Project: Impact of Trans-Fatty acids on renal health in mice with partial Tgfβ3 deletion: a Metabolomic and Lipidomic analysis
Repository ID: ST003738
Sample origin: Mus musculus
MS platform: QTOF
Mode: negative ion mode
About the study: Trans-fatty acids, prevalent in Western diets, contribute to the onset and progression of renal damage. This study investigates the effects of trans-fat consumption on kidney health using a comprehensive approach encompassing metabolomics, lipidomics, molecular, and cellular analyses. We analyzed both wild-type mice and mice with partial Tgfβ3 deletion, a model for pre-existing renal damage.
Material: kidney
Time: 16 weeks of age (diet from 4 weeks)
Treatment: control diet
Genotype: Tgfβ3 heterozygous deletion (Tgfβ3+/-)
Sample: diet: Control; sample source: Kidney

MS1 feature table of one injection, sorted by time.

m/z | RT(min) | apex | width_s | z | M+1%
236.953 | 0.28 | 1.1e3 | 20 | - | -
352.864 | 0.37 | 1.4e3 | 7 | - | -
310.985 | 0.50 | 9.1e2 | 20 | - | -
248.964 | 0.52 | 1.0e3 | 8 | - | -
174.878 | 0.62 | 3.5e3 | 4 | - | -
320.887 | 0.62 | 3.4e3 | 4 | - | -
100.953 | 0.62 | 3.3e3 | 4 | - | -
262.859 | 0.62 | 3.3e3 | 4 | - | -
263.866 | 0.62 | 3.1e3 | 4 | - | -
152.896 | 0.62 | 3.1e3 | 5 | - | -
88.970 | 0.62 | 3.0e3 | 6 | - | -
144.943 | 0.62 | 2.7e3 | 6 | - | -
204.980 | 0.62 | 2.6e3 | 4 | - | -
115.990 | 0.62 | 2.6e3 | 4 | - | -
288.936 | 0.62 | 2.5e3 | 4 | - | -
180.901 | 0.62 | 2.3e3 | 5 | - | -
275.906 | 0.62 | 2.2e3 | 4 | - | -
305.910 | 0.62 | 2.2e3 | 6 | - | -
130.888 | 0.62 | 2.0e3 | 4 | - | -
94.917 | 0.62 | 2.0e3 | 5 | - | -
70.999 | 0.62 | 1.9e3 | 5 | - | -
172.865 | 0.62 | 1.8e3 | 4 | - | -
116.986 | 0.62 | 1.7e3 | 4 | - | -
176.949 | 0.62 | 1.7e3 | 7 | - | -
188.933 | 0.62 | 1.7e3 | 6 | - | -
150.915 | 0.62 | 1.6e3 | 5 | - | -
207.920 | 0.62 | 1.4e3 | 4 | - | -
171.875 | 0.62 | 1.3e3 | 4 | - | -
208.916 | 0.62 | 9.8e2 | 4 | - | -
319.889 | 0.62 | 9.5e2 | 8 | - | -
295.994 | 0.63 | 2.9e3 | 5 | - | -
132.960 | 0.63 | 2.9e3 | 5 | - | -
413.003 | 0.63 | 2.7e3 | 5 | - | -
117.000 | 0.63 | 2.6e3 | 5 | - | -
57.962 | 0.63 | 1.6e3 | 5 | - | -
305.861 | 0.63 | 1.6e3 | 4 | - | -
456.006 | 0.63 | 1.3e3 | 7 | - | -
86.953 | 0.63 | 1.0e3 | 4 | - | -
366.906 | 0.63 | 9.4e2 | 6 | - | -
226.966 | 0.65 | 3.4e3 | 4 | - | -
104.929 | 0.65 | 3.1e3 | 5 | - | -
297.900 | 0.65 | 2.1e3 | 6 | - | -
420.841 | 0.65 | 1.5e3 | 9 | - | -
369.012 | 0.65 | 1.5e3 | 6 | - | -
487.020 | 0.65 | 1.1e3 | 6 | - | -
260.918 | 0.65 | 9.8e2 | 6 | - | -
186.933 | 0.67 | 1.3e3 | 9 | - | -
145.098 | 0.68 | 3.6e3 | 4 | - | -
154.012 | 0.70 | 3.4e3 | 3 | - | -
131.046 | 0.70 | 2.7e3 | 4 | - | -
378.082 | 0.70 | 2.6e3 | 7 | - | -
138.056 | 0.70 | 2.2e3 | 7 | - | -
394.055 | 0.70 | 1.7e3 | 7 | - | -
252.992 | 0.70 | 1.2e3 | 4 | - | -
71.014 | 0.72 | 2.9e3 | 5 | - | -
341.109 | 0.72 | 2.9e3 | 8 | - | -
129.019 | 0.72 | 2.1e3 | 8 | - | -
116.035 | 0.72 | 2.0e3 | 7 | - | -
377.018 | 0.72 | 1.8e3 | 5 | - | -
117.019 | 0.72 | 1.3e3 | 14 | - | -
190.012 | 0.72 | 1.1e3 | 5 | - | -
94.981 | 0.73 | 3.6e3 | 5 | - | -
430.045 | 0.73 | 3.6e3 | 4 | - | -
288.877 | 0.73 | 3.3e3 | 6 | - | -
95.934 | 0.73 | 3.2e3 | 4 | - | -
133.015 | 0.73 | 2.8e3 | 5 | - | -
115.004 | 0.73 | 2.7e3 | 8 | - | -
101.024 | 0.73 | 2.6e3 | 6 | - | -
250.995 | 0.73 | 2.6e3 | 5 | - | -
379.086 | 0.73 | 2.5e3 | 5 | - | -
79.958 | 0.73 | 2.4e3 | 5 | - | -
294.040 | 0.73 | 2.2e3 | 8 | - | -
325.107 | 0.73 | 2.1e3 | 5 | - | -
140.034 | 0.73 | 2.1e3 | 4 | - | -
300.040 | 0.73 | 1.9e3 | 5 | - | -
208.985 | 0.73 | 1.9e3 | 4 | - | -
269.837 | 0.73 | 1.6e3 | 6 | - | -
271.834 | 0.73 | 1.4e3 | 6 | - | -
338.109 | 0.73 | 1.4e3 | 18 | - | -
330.097 | 0.73 | 1.1e3 | 5 | - | -
149.047 | 0.73 | 9.5e2 | 4 | - | -
255.900 | 0.73 | 9.4e2 | 5 | - | -
108.902 | 0.75 | 3.3e3 | 6 | - | -
484.041 | 0.75 | 2.6e3 | 4 | - | -
253.050 | 0.75 | 2.4e3 | 7 | - | -
523.043 | 0.75 | 2.2e3 | 6 | - | -
544.082 | 0.75 | 2.1e3 | 4 | - | -
110.900 | 0.75 | 2.0e3 | 6 | - | -
411.109 | 0.75 | 2.0e3 | 5 | - | -
560.151 | 0.75 | 1.8e3 | 4 | - | -
439.069 | 0.75 | 1.8e3 | 4 | - | -
255.089 | 0.75 | 1.5e3 | 7 | - | -
185.994 | 0.75 | 1.5e3 | 4 | - | -
109.029 | 0.75 | 1.4e3 | 14 | - | -
85.030 | 0.75 | 1.3e3 | 4 | - | -
96.922 | 0.75 | 1.1e3 | 4 | - | -
97.030 | 0.75 | 1.1e3 | 13 | - | -
420.034 | 0.77 | 3.3e3 | 7 | - | -
277.074 | 0.77 | 2.8e3 | 6 | - | -
471.153 | 0.77 | 2.3e3 | 8 | - | -
